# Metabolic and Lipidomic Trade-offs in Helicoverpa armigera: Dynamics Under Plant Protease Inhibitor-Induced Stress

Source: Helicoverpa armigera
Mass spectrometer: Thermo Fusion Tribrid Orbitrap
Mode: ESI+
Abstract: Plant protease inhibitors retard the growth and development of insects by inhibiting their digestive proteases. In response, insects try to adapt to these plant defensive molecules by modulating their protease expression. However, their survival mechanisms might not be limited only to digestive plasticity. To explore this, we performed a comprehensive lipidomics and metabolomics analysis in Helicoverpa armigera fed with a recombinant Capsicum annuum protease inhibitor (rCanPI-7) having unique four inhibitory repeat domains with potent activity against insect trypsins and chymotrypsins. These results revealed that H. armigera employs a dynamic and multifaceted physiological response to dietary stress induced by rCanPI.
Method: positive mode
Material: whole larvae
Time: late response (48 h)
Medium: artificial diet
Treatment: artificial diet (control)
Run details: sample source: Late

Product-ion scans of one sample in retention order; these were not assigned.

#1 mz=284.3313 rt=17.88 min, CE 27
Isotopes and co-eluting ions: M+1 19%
| mass | RA % |
| --- | --- |
| 284.3291 | 100 |
| 235.7894 | 1 |
| 120.9969 | 1 |

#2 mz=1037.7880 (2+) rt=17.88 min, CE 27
| mass | RA % |
| --- | --- |
| 1837.0459 | 17 |
| 1751.5681 | 19 |
| 1750.1527 | 18 |
| 1675.4326 | 18 |
| 1262.6753 | 18 |
| 1114.4911 | 17 |
| 928.3250 | 16 |
| 770.6189 | 15 |
| 594.1306 | 16 |
| 461.2158 | 15 |
| 430.9137 | 21 |
| 406.4970 | 19 |
| 390.3018 | 17 |
| 226.9499 | 95 |
| 214.3190 | 15 |
| 211.2243 | 16 |
| 205.6816 | 15 |
| 189.1068 | 17 |
| 173.5057 | 63 |
| 173.4960 | 100 |
| 165.2135 | 16 |
| 158.9636 | 33 |
| 118.2258 | 15 |
| 97.1951 | 15 |
| 90.9763 | 26 |
| 88.3189 | 15 |
| 88.0770 | 17 |
| 85.2934 | 16 |

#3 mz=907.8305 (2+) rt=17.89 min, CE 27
| mass | RA % |
| --- | --- |
| 1450.3884 | 8 |
| 1133.9304 | 7 |
| 1009.0132 | 10 |
| 1001.5214 | 7 |
| 961.6277 | 8 |
| 775.7104 | 7 |
| 625.5110 | 12 |
| 610.5678 | 8 |
| 528.5638 | 7 |
| 446.7436 | 7 |
| 431.9146 | 36 |
| 430.9108 | 39 |
| 363.9276 | 33 |
| 362.9238 | 59 |
| 323.0800 | 7 |
| 294.9365 | 7 |
| 260.4452 | 7 |
| 238.8920 | 7 |
| 236.2135 | 6 |
| 227.9536 | 11 |
| 226.9497 | 100 |
| 181.8173 | 6 |
| 173.5036 | 46 |
| 173.4946 | 15 |
| 158.9629 | 39 |
| 101.8609 | 7 |
| 90.9760 | 13 |
| 87.0991 | 7 |

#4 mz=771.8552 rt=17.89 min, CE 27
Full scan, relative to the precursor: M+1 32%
| mass | RA % |
| --- | --- |
| 683.1310 | 3 |
| 509.9034 | 3 |
| 431.9160 | 4 |
| 430.9112 | 9 |
| 363.9278 | 12 |
| 362.9242 | 25 |
| 279.1758 | 4 |
| 260.9438 | 3 |
| 227.9532 | 28 |
| 226.9498 | 100 |
| 184.0719 | 10 |
| 164.8195 | 3 |
| 158.9627 | 19 |
| 148.8863 | 3 |
| 148.8555 | 3 |
| 148.8466 | 8 |
| 148.8349 | 5 |
| 148.8250 | 4 |
| 133.0848 | 3 |
| 90.9761 | 16 |
| 89.0590 | 6 |
| 87.0431 | 2 |

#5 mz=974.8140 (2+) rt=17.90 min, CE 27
| mass | RA % |
| --- | --- |
| 1457.6426 | 2 |
| 1451.7202 | 2 |
| 1349.8823 | 2 |
| 1186.8853 | 2 |
| 1042.9006 | 2 |
| 1041.1495 | 2 |
| 1005.1077 | 2 |
| 702.8546 | 3 |
| 634.8741 | 3 |
| 566.8851 | 13 |
| 498.8979 | 23 |
| 430.9106 | 100 |
| 362.9493 | 4 |
| 362.9236 | 84 |
| 348.5623 | 2 |
| 311.6026 | 2 |
| 308.1694 | 2 |
| 299.2856 | 2 |
| 294.9366 | 12 |
| 273.6798 | 2 |
| 226.9498 | 82 |
| 173.4988 | 22 |
| 159.3445 | 2 |
| 158.9630 | 11 |
| 90.9761 | 7 |
| 81.8162 | 2 |

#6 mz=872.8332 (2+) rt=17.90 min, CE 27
| mass | RA % |
| --- | --- |
| 1158.5712 | 2 |
| 865.1274 | 2 |
| 804.5470 | 5 |
| 599.4997 | 8 |
| 575.4995 | 11 |
| 573.4843 | 2 |
| 566.8859 | 6 |
| 524.5042 | 2 |
| 498.8985 | 7 |
| 478.9627 | 2 |
| 430.9102 | 22 |
| 362.9234 | 16 |
| 330.6458 | 2 |
| 315.8094 | 2 |
| 294.9364 | 3 |
| 271.6626 | 2 |
| 264.5594 | 2 |
| 226.9497 | 46 |
| 201.1553 | 2 |
| 198.1153 | 2 |
| 184.0721 | 100 |
| 173.5011 | 19 |
| 158.9630 | 13 |
| 135.9140 | 2 |
| 133.0849 | 3 |
| 90.9762 | 12 |
| 89.0591 | 3 |
| 84.8677 | 2 |

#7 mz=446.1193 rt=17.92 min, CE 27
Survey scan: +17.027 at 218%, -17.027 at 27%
| mass | RA % |
| --- | --- |
| 360.0262 | 100 |
| 359.0261 | 41 |
| 343.9945 | 8 |
| 342.0154 | 21 |
| 341.0157 | 4 |
| 325.9854 | 6 |
| 324.9841 | 3 |
| 301.9882 | 3 |
| 225.0410 | 6 |
| 168.0536 | 8 |
| 167.0541 | 18 |
| 150.0432 | 4 |
| 149.0440 | 15 |
| 148.8676 | 3 |
| 148.8572 | 5 |
| 148.8471 | 5 |
| 148.8370 | 4 |
| 148.8243 | 3 |
| 133.0853 | 3 |
| 92.0599 | 5 |
| 92.0562 | 7 |
| 91.0569 | 29 |
| 89.0591 | 3 |

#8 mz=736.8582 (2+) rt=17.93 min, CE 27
| mass | RA % |
| --- | --- |
| 1398.7524 | 3 |
| 1396.9708 | 3 |
| 1335.7931 | 3 |
| 712.7237 | 3 |
| 566.8866 | 7 |
| 498.8987 | 7 |
| 465.6261 | 3 |
| 464.8062 | 6 |
| 430.9110 | 40 |
| 362.9236 | 38 |
| 294.9369 | 6 |
| 226.9500 | 100 |
| 195.2706 | 2 |
| 173.5040 | 14 |
| 173.4948 | 7 |
| 158.9633 | 27 |
| 130.1245 | 2 |
| 128.4514 | 3 |
| 125.6298 | 2 |
| 123.3739 | 3 |
| 120.4219 | 2 |
| 118.4263 | 2 |
| 101.0211 | 2 |
| 98.4475 | 2 |
| 90.9762 | 18 |

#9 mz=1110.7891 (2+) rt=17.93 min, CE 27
| mass | RA % |
| --- | --- |
| 1909.8553 | 4 |
| 1844.8348 | 4 |
| 1696.7828 | 5 |
| 1157.1990 | 4 |
| 1049.1960 | 3 |
| 933.3071 | 3 |
| 704.8169 | 3 |
| 702.8585 | 4 |
| 634.8715 | 9 |
| 566.8849 | 24 |
| 498.8979 | 31 |
| 430.9439 | 5 |
| 430.9109 | 100 |
| 406.5341 | 3 |
| 406.4973 | 3 |
| 362.9235 | 54 |
| 294.9370 | 5 |
| 289.2599 | 3 |
| 226.9500 | 53 |
| 195.0763 | 3 |
| 173.4981 | 29 |
| 158.9630 | 14 |
| 158.4214 | 3 |
| 137.9563 | 3 |
| 106.4751 | 4 |
| 96.5693 | 3 |
| 90.9761 | 5 |
| 75.1466 | 3 |

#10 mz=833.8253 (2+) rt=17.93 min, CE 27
| mass | RA % |
| --- | --- |
| 1299.0665 | 9 |
| 1222.6620 | 10 |
| 862.0195 | 9 |
| 673.8481 | 9 |
| 616.9854 | 10 |
| 578.6893 | 9 |
| 556.8537 | 13 |
| 462.8567 | 10 |
| 430.9119 | 11 |
| 420.8828 | 16 |
| 406.1595 | 12 |
| 362.9236 | 22 |
| 352.8938 | 10 |
| 257.7895 | 8 |
| 226.9496 | 90 |
| 184.0722 | 14 |
| 173.5003 | 100 |
| 158.9630 | 38 |
| 118.9070 | 9 |
| 113.8166 | 8 |
| 109.3367 | 7 |
| 99.2863 | 9 |
| 90.9760 | 25 |
| 79.4389 | 9 |
| 79.1865 | 8 |

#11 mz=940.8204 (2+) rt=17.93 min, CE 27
| mass | RA % |
| --- | --- |
| 787.3423 | 6 |
| 702.8556 | 7 |
| 634.8749 | 8 |
| 566.8824 | 14 |
| 533.0037 | 6 |
| 430.9113 | 41 |
| 406.2098 | 6 |
| 406.1827 | 7 |
| 406.1536 | 7 |
| 406.1226 | 8 |
| 406.0796 | 6 |
| 393.8381 | 6 |
| 389.7584 | 6 |
| 362.9235 | 31 |
| 305.8497 | 5 |
| 246.0637 | 5 |
| 226.9499 | 100 |
| 173.5030 | 57 |
| 173.4938 | 11 |
| 161.2751 | 5 |
| 158.9629 | 36 |
| 135.0738 | 5 |
| 122.7988 | 5 |
| 115.4791 | 6 |
| 112.7907 | 6 |
| 111.0558 | 6 |
| 92.4534 | 5 |
| 90.9762 | 26 |

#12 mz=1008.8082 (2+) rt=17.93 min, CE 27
| mass | RA % |
| --- | --- |
| 1092.2119 | 8 |
| 1044.5753 | 8 |
| 949.5300 | 9 |
| 634.8710 | 12 |
| 566.8858 | 13 |
| 533.0992 | 9 |
| 430.9108 | 25 |
| 405.9716 | 10 |
| 405.9056 | 8 |
| 362.9235 | 37 |
| 360.1541 | 8 |
| 227.0299 | 8 |
| 226.9499 | 100 |
| 219.8544 | 8 |
| 173.4996 | 98 |
| 158.9631 | 30 |
| 142.9859 | 7 |
| 112.8085 | 6 |
| 112.2871 | 6 |
| 110.5888 | 6 |
| 98.3385 | 8 |
| 93.4165 | 7 |
| 90.9762 | 16 |

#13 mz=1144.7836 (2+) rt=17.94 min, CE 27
| mass | RA % |
| --- | --- |
| 1717.1593 | 13 |
| 1696.6899 | 11 |
| 1349.5034 | 10 |
| 1197.8516 | 10 |
| 853.4116 | 12 |
| 774.9449 | 11 |
| 753.8942 | 10 |
| 458.4261 | 10 |
| 430.9122 | 12 |
| 416.7193 | 9 |
| 406.7882 | 15 |
| 406.7570 | 13 |
| 397.6381 | 10 |
| 322.2187 | 9 |
| 232.9915 | 11 |
| 226.9500 | 83 |
| 217.6169 | 9 |
| 210.2845 | 11 |
| 173.5018 | 100 |
| 158.9630 | 31 |
| 145.2961 | 9 |
| 126.3708 | 9 |
| 112.2564 | 10 |
| 98.2921 | 10 |
| 90.9761 | 9 |
| 85.5345 | 9 |
| 80.1398 | 9 |
| 76.7216 | 10 |

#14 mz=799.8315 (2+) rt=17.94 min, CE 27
| mass | RA % |
| --- | --- |
| 1324.6996 | 11 |
| 1171.9285 | 12 |
| 575.5874 | 11 |
| 430.9109 | 25 |
| 428.0509 | 10 |
| 420.8817 | 19 |
| 406.6140 | 11 |
| 406.5573 | 11 |
| 406.5233 | 11 |
| 406.4871 | 9 |
| 374.8134 | 10 |
| 362.9236 | 18 |
| 352.8969 | 16 |
| 336.8773 | 12 |
| 290.8787 | 9 |
| 240.4814 | 9 |
| 234.8738 | 10 |
| 226.9500 | 100 |
| 216.9212 | 14 |
| 212.6700 | 9 |
| 184.0723 | 26 |
| 173.5054 | 44 |
| 173.4957 | 60 |
| 158.9631 | 43 |
| 141.9754 | 10 |
| 90.9761 | 29 |
| 87.0435 | 10 |
| 85.2726 | 10 |

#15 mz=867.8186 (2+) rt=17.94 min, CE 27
| mass | RA % |
| --- | --- |
| 1452.1271 | 10 |
| 1350.9274 | 12 |
| 523.9056 | 9 |
| 523.3278 | 9 |
| 495.9367 | 11 |
| 430.9121 | 17 |
| 420.8833 | 15 |
| 406.3137 | 11 |
| 397.1104 | 9 |
| 396.9254 | 11 |
| 362.9234 | 31 |
| 267.9656 | 9 |
| 236.9984 | 9 |
| 226.9500 | 73 |
| 173.5016 | 100 |
| 158.9629 | 31 |
| 143.3767 | 11 |
| 136.2954 | 8 |
| 119.3169 | 10 |
| 112.8103 | 8 |
| 104.8577 | 9 |
| 99.9671 | 9 |
| 92.0418 | 8 |
| 90.9762 | 21 |
| 87.3334 | 9 |
| 80.8925 | 8 |
| 79.8585 | 9 |

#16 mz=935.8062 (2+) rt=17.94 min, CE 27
| mass | RA % |
| --- | --- |
| 1856.2926 | 15 |
| 1750.5049 | 16 |
| 1136.9227 | 15 |
| 1024.7222 | 18 |
| 907.0909 | 14 |
| 712.0392 | 14 |
| 691.6091 | 18 |
| 538.2177 | 13 |
| 489.4976 | 15 |
| 407.4479 | 20 |
| 407.3733 | 13 |
| 362.9246 | 28 |
| 315.1138 | 13 |
| 304.4776 | 15 |
| 300.9980 | 14 |
| 249.4921 | 13 |
| 226.9498 | 93 |
| 175.5451 | 13 |
| 173.5072 | 17 |
| 173.4983 | 100 |
| 170.7383 | 15 |
| 165.6883 | 13 |
| 165.5516 | 13 |
| 158.9631 | 37 |
| 119.5529 | 12 |
| 103.6752 | 12 |
| 90.9760 | 31 |
| 80.7015 | 12 |

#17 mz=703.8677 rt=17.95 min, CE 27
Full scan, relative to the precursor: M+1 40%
| mass | RA % |
| --- | --- |
| 654.4980 | 2 |
| 645.2688 | 3 |
| 582.9063 | 3 |
| 406.0971 | 3 |
| 406.0641 | 4 |
| 405.9900 | 3 |
| 405.9429 | 3 |
| 374.2465 | 3 |
| 363.9265 | 10 |
| 362.9238 | 10 |
| 295.9392 | 4 |
| 227.9534 | 34 |
| 226.9499 | 100 |
| 201.9220 | 3 |
| 184.0720 | 23 |
| 159.9658 | 4 |
| 158.9630 | 20 |
| 133.1736 | 3 |
| 90.9761 | 12 |
| 89.0591 | 3 |

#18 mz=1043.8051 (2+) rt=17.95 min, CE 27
| mass | RA % |
| --- | --- |
| 1932.1692 | 15 |
| 1854.6178 | 16 |
| 1267.7745 | 15 |
| 1246.4557 | 16 |
| 1178.0281 | 20 |
| 1078.5836 | 16 |
| 799.2188 | 16 |
| 508.0736 | 16 |
| 431.9163 | 33 |
| 430.9103 | 100 |
| 363.9281 | 20 |
| 362.9240 | 63 |
| 294.9365 | 15 |
| 274.8823 | 15 |
| 227.9534 | 17 |
| 226.9500 | 92 |
| 173.5053 | 24 |
| 173.4968 | 24 |
| 158.9631 | 31 |
| 148.8663 | 17 |
| 148.8559 | 20 |
| 148.8459 | 29 |
| 148.8351 | 24 |
| 148.8245 | 15 |
| 140.4813 | 15 |
| 133.6045 | 16 |
| 121.5040 | 15 |
| 90.9760 | 15 |

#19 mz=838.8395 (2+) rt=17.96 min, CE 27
| mass | RA % |
| --- | --- |
| 1560.9893 | 1 |
| 1469.3065 | 1 |
| 914.4066 | 1 |
| 790.9360 | 1 |
| 702.8588 | 1 |
| 634.8708 | 2 |
| 566.8849 | 5 |
| 498.8977 | 10 |
| 430.9106 | 67 |
| 362.9237 | 76 |
| 362.8961 | 1 |
| 310.2484 | 1 |
| 294.9367 | 15 |
| 226.9499 | 100 |
| 173.5058 | 2 |
| 173.4968 | 7 |
| 158.9630 | 10 |
| 117.0292 | 1 |
| 92.5464 | 1 |
| 90.9761 | 6 |

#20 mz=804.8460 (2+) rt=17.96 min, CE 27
| mass | RA % |
| --- | --- |
| 1529.1520 | 4 |
| 892.8893 | 3 |
| 745.4758 | 13 |
| 721.8815 | 3 |
| 634.8710 | 5 |
| 621.4815 | 20 |
| 599.4990 | 3 |
| 591.6754 | 3 |
| 566.8854 | 8 |
| 498.8992 | 9 |
| 464.8061 | 6 |
| 430.9104 | 41 |
| 362.9241 | 38 |
| 294.9372 | 6 |
| 226.9499 | 100 |
| 217.2783 | 3 |
| 184.0723 | 8 |
| 173.5014 | 14 |
| 158.9630 | 30 |
| 153.8459 | 3 |
| 146.9805 | 5 |
| 133.0846 | 3 |
| 129.0249 | 3 |
| 128.6361 | 3 |
| 124.8901 | 3 |
| 90.9761 | 17 |
| 89.0591 | 3 |
| 86.3865 | 3 |

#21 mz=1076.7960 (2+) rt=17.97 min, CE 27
| mass | RA % |
| --- | --- |
| 1244.3881 | 13 |
| 597.2783 | 13 |
| 581.6533 | 12 |
| 498.8986 | 11 |
| 489.8845 | 11 |
| 430.9110 | 26 |
| 362.9240 | 23 |
| 226.9500 | 100 |
| 219.9547 | 12 |
| 194.6444 | 11 |
| 173.5000 | 35 |
| 166.1992 | 9 |
| 158.9630 | 37 |
| 122.5086 | 10 |
| 103.5869 | 10 |
| 99.9754 | 11 |
| 90.9761 | 26 |
| 75.1143 | 11 |

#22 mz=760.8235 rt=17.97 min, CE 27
| mass | RA % |
| --- | --- |
| 420.8829 | 2 |
| 352.8954 | 4 |
| 226.9500 | 13 |
| 216.9212 | 8 |
| 185.0757 | 2 |
| 184.0721 | 100 |
| 158.9629 | 2 |
| 133.0850 | 1 |
| 124.9989 | 2 |
| 90.9760 | 1 |
| 86.0959 | 3 |

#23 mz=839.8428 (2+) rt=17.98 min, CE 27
| mass | RA % |
| --- | --- |
| 1606.2576 | 8 |
| 866.2695 | 6 |
| 833.2659 | 6 |
| 758.2117 | 7 |
| 566.8855 | 8 |
| 501.5855 | 6 |
| 498.8996 | 8 |
| 487.1179 | 6 |
| 431.9141 | 28 |
| 430.9107 | 42 |
| 405.8928 | 5 |
| 363.9268 | 33 |
| 362.9466 | 6 |
| 362.9234 | 60 |
| 285.5461 | 7 |
| 227.9540 | 17 |
| 226.9498 | 100 |
| 173.5068 | 10 |
| 173.4978 | 61 |
| 158.9634 | 24 |
| 148.0350 | 6 |
| 133.1050 | 6 |
| 116.4691 | 6 |
| 105.4520 | 6 |
| 100.1043 | 5 |
| 95.5844 | 5 |
| 90.9764 | 16 |
| 77.1563 | 5 |

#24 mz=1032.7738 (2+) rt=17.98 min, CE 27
| mass | RA % |
| --- | --- |
| 890.8754 | 22 |
| 624.8417 | 22 |
| 556.8561 | 44 |
| 502.6102 | 18 |
| 488.8704 | 30 |
| 456.4915 | 19 |
| 434.1214 | 18 |
| 430.9117 | 48 |
| 420.8836 | 100 |
| 406.6260 | 25 |
| 406.5954 | 19 |
| 406.5617 | 19 |
| 362.9244 | 41 |
| 352.8957 | 56 |
| 323.8607 | 16 |
| 233.4222 | 17 |
| 230.7818 | 16 |
| 226.9500 | 76 |
| 173.5051 | 82 |
| 173.4955 | 97 |
| 116.4037 | 17 |
| 108.5664 | 17 |
| 95.1256 | 15 |
| 84.0852 | 15 |
| 81.3937 | 21 |
| 76.2954 | 17 |

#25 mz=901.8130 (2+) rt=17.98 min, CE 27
| mass | RA % |
| --- | --- |
| 1710.6022 | 16 |
| 1696.8116 | 17 |
| 1513.3430 | 16 |
| 1052.1788 | 14 |
| 604.5370 | 22 |
| 603.5309 | 24 |
| 602.5193 | 55 |
| 601.5160 | 24 |
| 441.8359 | 15 |
| 420.8800 | 16 |
| 362.9245 | 15 |
| 322.3048 | 16 |
| 281.6945 | 13 |
| 226.9500 | 100 |
| 188.6318 | 16 |
| 184.0717 | 25 |
| 173.5056 | 14 |
| 173.4980 | 47 |
| 158.9627 | 45 |
| 157.1787 | 14 |
| 149.4928 | 14 |
| 148.8553 | 17 |
| 148.8453 | 25 |
| 148.8351 | 20 |
| 148.8248 | 13 |
| 107.3096 | 13 |
| 90.9760 | 31 |
| 75.5751 | 14 |

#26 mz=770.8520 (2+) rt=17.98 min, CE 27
| mass | RA % |
| --- | --- |
| 566.8856 | 1 |
| 498.8964 | 3 |
| 430.9108 | 29 |
| 362.9238 | 55 |
| 294.9367 | 10 |
| 226.9499 | 100 |
| 184.0722 | 2 |
| 173.4981 | 2 |
| 158.9630 | 11 |
| 90.9762 | 5 |

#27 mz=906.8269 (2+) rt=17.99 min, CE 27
| mass | RA % |
| --- | --- |
| 1598.1644 | 2 |
| 1465.3491 | 2 |
| 1256.0438 | 2 |
| 1053.0934 | 2 |
| 995.7969 | 1 |
| 986.6185 | 1 |
| 634.8719 | 2 |
| 566.8832 | 5 |
| 498.8977 | 13 |
| 430.9107 | 77 |
| 362.9501 | 2 |
| 362.9237 | 80 |
| 294.9367 | 10 |
| 226.9499 | 100 |
| 209.8959 | 1 |
| 193.9471 | 1 |
| 179.5851 | 1 |
| 178.2717 | 1 |
| 173.5037 | 5 |
| 173.4946 | 2 |
| 158.9629 | 11 |
| 153.3743 | 1 |
| 142.8751 | 1 |
| 93.2875 | 1 |
| 90.9761 | 6 |
| 86.3286 | 1 |
| 86.1333 | 1 |
| 75.0409 | 1 |

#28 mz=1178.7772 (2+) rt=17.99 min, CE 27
| mass | RA % |
| --- | --- |
| 1466.6816 | 7 |
| 1291.8462 | 7 |
| 702.8577 | 7 |
| 634.8719 | 18 |
| 566.8830 | 28 |
| 509.4508 | 6 |
| 498.8993 | 37 |
| 430.9106 | 100 |
| 415.7123 | 6 |
| 407.3360 | 8 |
| 400.8150 | 7 |
| 362.9235 | 43 |
| 248.2747 | 5 |
| 236.8168 | 6 |
| 226.9498 | 62 |
| 173.4992 | 47 |
| 158.9630 | 18 |
| 157.8185 | 6 |
| 148.4992 | 6 |
| 111.1576 | 6 |
| 88.6468 | 6 |
| 85.5072 | 5 |

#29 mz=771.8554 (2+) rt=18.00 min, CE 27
| mass | RA % |
| --- | --- |
| 1030.2911 | 5 |
| 830.6897 | 4 |
| 603.8104 | 4 |
| 431.9138 | 19 |
| 430.9106 | 23 |
| 410.1761 | 4 |
| 363.9271 | 13 |
| 362.9235 | 35 |
| 294.9364 | 9 |
| 267.6292 | 4 |
| 242.8426 | 3 |
| 227.9536 | 20 |
| 226.9499 | 100 |
| 214.7170 | 3 |
| 201.0061 | 4 |
| 184.0715 | 10 |
| 173.4974 | 9 |
| 159.9666 | 5 |
| 158.9629 | 14 |
| 99.1730 | 3 |
| 90.9760 | 8 |

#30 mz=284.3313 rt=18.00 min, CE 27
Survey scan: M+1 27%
| mass | RA % |
| --- | --- |
| 284.3291 | 100 |
| 173.4984 | 7 |
| 147.0600 | 1 |

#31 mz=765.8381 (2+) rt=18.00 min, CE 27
| mass | RA % |
| --- | --- |
| 1099.1708 | 13 |
| 1092.2159 | 13 |
| 953.9689 | 13 |
| 934.8396 | 11 |
| 575.8400 | 12 |
| 488.8677 | 13 |
| 420.8813 | 14 |
| 411.9925 | 11 |
| 389.2684 | 11 |
| 362.9243 | 22 |
| 341.4890 | 14 |
| 300.4112 | 10 |
| 276.5750 | 11 |
| 265.2802 | 11 |
| 226.9498 | 100 |
| 222.3297 | 12 |
| 216.9208 | 18 |
| 173.5043 | 73 |
| 173.4947 | 48 |
| 158.9630 | 39 |
| 112.3200 | 11 |
| 102.4538 | 10 |
| 100.7839 | 10 |
| 92.6004 | 10 |
| 90.9760 | 32 |
| 88.4853 | 10 |
| 85.9637 | 12 |
| 84.4326 | 10 |

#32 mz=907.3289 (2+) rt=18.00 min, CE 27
| mass | RA % |
| --- | --- |
| 1709.7412 | 1 |
| 1539.4335 | 1 |
| 1366.0090 | 2 |
| 1329.3904 | 2 |
| 770.8402 | 2 |
| 740.6938 | 2 |
| 702.8585 | 2 |
| 634.8691 | 2 |
| 605.5464 | 1 |
| 593.3792 | 1 |
| 566.8834 | 8 |
| 498.8983 | 17 |
| 441.3535 | 1 |
| 431.9134 | 3 |
| 430.9106 | 89 |
| 363.9260 | 2 |
| 362.9502 | 3 |
| 362.9237 | 83 |
| 294.9370 | 12 |
| 227.9541 | 2 |
| 226.9499 | 100 |
| 173.5069 | 2 |
| 173.4979 | 14 |
| 163.1830 | 1 |
| 158.9631 | 14 |
| 150.8512 | 1 |
| 92.0239 | 1 |
| 90.9763 | 10 |

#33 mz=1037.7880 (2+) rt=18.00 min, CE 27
| mass | RA % |
| --- | --- |
| 1977.3436 | 10 |
| 1635.4934 | 11 |
| 1432.6924 | 9 |
| 1209.6599 | 11 |
| 1184.8649 | 11 |
| 769.1393 | 9 |
| 590.0264 | 9 |
| 469.7534 | 9 |
| 464.5825 | 10 |
| 447.3048 | 9 |
| 406.4360 | 13 |
| 406.4040 | 11 |
| 406.3700 | 12 |
| 375.9500 | 8 |
| 362.9246 | 19 |
| 226.9502 | 48 |
| 211.2583 | 7 |
| 173.5014 | 100 |
| 158.9628 | 17 |
| 133.9640 | 8 |
| 90.9762 | 12 |
| 89.0149 | 7 |
| 82.9820 | 7 |
| 77.0226 | 8 |

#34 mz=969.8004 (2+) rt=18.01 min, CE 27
| mass | RA % |
| --- | --- |
| 1040.4773 | 10 |
| 555.2342 | 8 |
| 521.5639 | 8 |
| 450.7825 | 8 |
| 406.3897 | 11 |
| 406.3506 | 9 |
| 362.9247 | 11 |
| 304.4999 | 9 |
| 287.9889 | 10 |
| 226.9498 | 44 |
| 195.4101 | 8 |
| 181.6671 | 8 |
| 173.5009 | 100 |
| 158.9632 | 25 |
| 143.7758 | 8 |
| 102.4059 | 9 |
| 90.9761 | 11 |
| 77.8167 | 8 |

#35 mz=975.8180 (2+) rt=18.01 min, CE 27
| mass | RA % |
| --- | --- |
| 1871.0665 | 11 |
| 1780.2637 | 15 |
| 1446.8052 | 13 |
| 873.7560 | 12 |
| 858.9594 | 12 |
| 663.0923 | 11 |
| 499.8992 | 11 |
| 498.8999 | 15 |
| 445.6088 | 13 |
| 431.9150 | 27 |
| 430.9099 | 53 |
| 406.1129 | 13 |
| 406.0804 | 12 |
| 370.9016 | 11 |
| 363.9278 | 31 |
| 362.9236 | 57 |
| 226.9500 | 99 |
| 192.1962 | 10 |
| 173.5063 | 38 |
| 173.4967 | 100 |
| 165.2386 | 10 |
| 158.9627 | 19 |
| 104.3011 | 13 |
| 97.5542 | 11 |
| 90.9760 | 24 |
| 85.9750 | 10 |
| 83.8418 | 10 |
| 76.7001 | 12 |
